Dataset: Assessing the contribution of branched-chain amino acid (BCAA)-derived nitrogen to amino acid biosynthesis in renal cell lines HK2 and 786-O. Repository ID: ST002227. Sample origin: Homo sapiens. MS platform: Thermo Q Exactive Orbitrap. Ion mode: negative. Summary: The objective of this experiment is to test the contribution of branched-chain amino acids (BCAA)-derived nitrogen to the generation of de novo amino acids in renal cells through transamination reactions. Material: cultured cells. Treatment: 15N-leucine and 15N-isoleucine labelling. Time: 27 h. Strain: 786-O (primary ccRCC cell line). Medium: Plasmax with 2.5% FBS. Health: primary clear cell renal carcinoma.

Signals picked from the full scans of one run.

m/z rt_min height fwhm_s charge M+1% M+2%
94.980 0.25 4.1e6 9 - - -
100.985 0.40 1.2e6 9 - - -
101.060 0.51 1.2e6 36 - - -
146.965 0.56 8.1e5 25 - - -
94.980 0.75 4.4e6 43 - - -
100.985 0.79 1.3e6 25 - - -
100.985 0.94 1.3e6 18 - - -
157.123 1.09 9.4e5 18 - - -
157.123 1.20 9.8e5 8 - - -
101.060 1.31 1.3e6 61 - - -
116.928 1.31 8.5e5 69 - - -
666.058 1.35 1.5e6 9 1 45 15
473.281 1.38 8.3e6 8 1 30 5
421.225 1.38 1.4e6 9 1 24 5
311.168 1.40 1.9e7 9 1 17 4
265.147 1.40 1.1e7 8 1 13 4
325.183 1.40 6.4e6 8 1 18 4
309.173 1.40 1.0e6 9 1 16 -
297.152 1.42 1.5e7 8 1 16 4
283.263 1.42 2.5e6 10 1 19 2
748.527 1.42 1.3e6 12 1 47 -
742.538 1.42 1.2e6 12 1 46 -
746.511 1.42 1.0e6 12 1 72 -
255.232 1.44 3.3e6 10 1 17 2
655.421 1.44 1.8e6 9 1 41 9
248.079 1.44 1.2e6 10 2 27 -
722.511 1.44 1.1e6 13 1 45 21
291.078 1.46 2.1e6 9 1 17 -
251.095 1.46 1.8e6 8 1 9 5
123.902 1.46 1.5e6 35 - - -
388.154 1.48 5.0e6 12 1 26 4
293.175 1.48 1.5e6 16 1 19 -
269.139 1.50 8.7e5 9 1 16 -
291.042 1.53 1.0e6 8 1 17 -
395.243 1.55 2.2e7 10 1 24 3
205.159 1.55 2.4e6 14 1 14 -
393.227 1.55 2.3e6 9 1 27 -
157.123 1.55 1.7e6 73 - - -
528.271 1.55 8.5e5 10 1 32 -
249.031 1.57 6.9e6 8 1 12 -
458.238 1.57 9.7e5 14 1 25 -
242.175 1.64 2.3e6 7 1 15 -
339.180 1.64 2.1e6 8 1 18 -
165.040 1.64 9.3e5 21 - - -
171.066 1.68 8.3e5 12 1 8 -
91.022 1.70 1.1e6 25 - - -
237.124 1.72 4.3e6 26 1 12 -
185.027 1.72 2.8e6 6 1 9 -
129.055 1.72 2.1e6 6 - - -
207.011 1.72 1.3e6 31 1 13 7
190.053 1.74 1.9e6 5 1 8 -
231.018 1.74 1.2e6 5 - - -
579.332 1.74 1.1e6 5 1 33 -
183.081 1.76 2.2e8 6 1 10 1
182.075 1.76 8.9e6 6 - - -
139.092 1.76 6.4e6 6 1 7 -
367.171 1.76 2.5e6 5 1 20 -
357.047 1.79 1.4e6 9 1 13 5
402.192 1.81 1.1e6 8 1 17 -
116.928 1.83 2.2e6 6 - - -
194.905 1.83 2.1e6 18 - - -
281.098 1.83 1.1e6 8 1 10 -
90.971 1.83 8.9e5 19 - - -
218.102 1.85 2.3e7 9 1 9 1
413.159 1.85 8.8e5 6 1 16 -
194.048 1.87 1.3e7 9 1 6 4
100.985 1.89 1.6e6 12 - - -
91.022 1.89 1.2e6 9 1 3 5
208.028 1.91 9.7e5 8 1 5 5
94.980 1.96 5.8e6 79 - - -
75.008 1.98 3.8e6 4 - - -
172.957 1.98 3.0e6 39 - - -
101.060 2.02 1.3e6 10 - - -
75.008 2.04 1.2e7 6 - - -
139.092 2.04 1.1e6 20 - - -
213.963 2.04 1.1e6 22 - - -
98.949 2.04 1.0e6 14 - - -
172.991 2.04 8.0e5 24 - - -
75.008 2.11 1.4e7 6 - - -
115.076 2.11 1.5e6 38 - - -
91.022 2.11 1.2e6 20 - - -
87.045 2.11 1.1e6 21 - - -
143.107 2.11 1.0e6 28 - - -
123.902 2.13 8.0e5 5 - - -
101.060 2.15 1.4e6 9 - - -
75.008 2.25 1.5e7 10 1 0 -
115.076 2.38 1.4e6 6 - - -
75.008 2.40 1.5e7 9 - - -
143.107 2.42 1.0e6 14 - - -
87.045 2.48 1.0e6 9 - - -
75.008 2.50 1.5e7 10 - - -
143.107 2.55 1.1e6 31 - - -
115.076 2.57 1.6e6 7 - - -
91.022 2.57 1.3e6 29 1 4 -
114.936 2.57 1.0e6 13 - - -
237.124 2.61 5.0e6 6 1 15 1
142.957 2.61 4.6e6 4 - - -
232.961 2.61 1.9e6 6 - - -
144.954 2.61 1.5e6 5 - - -
183.081 2.63 4.1e8 6 1 10 1
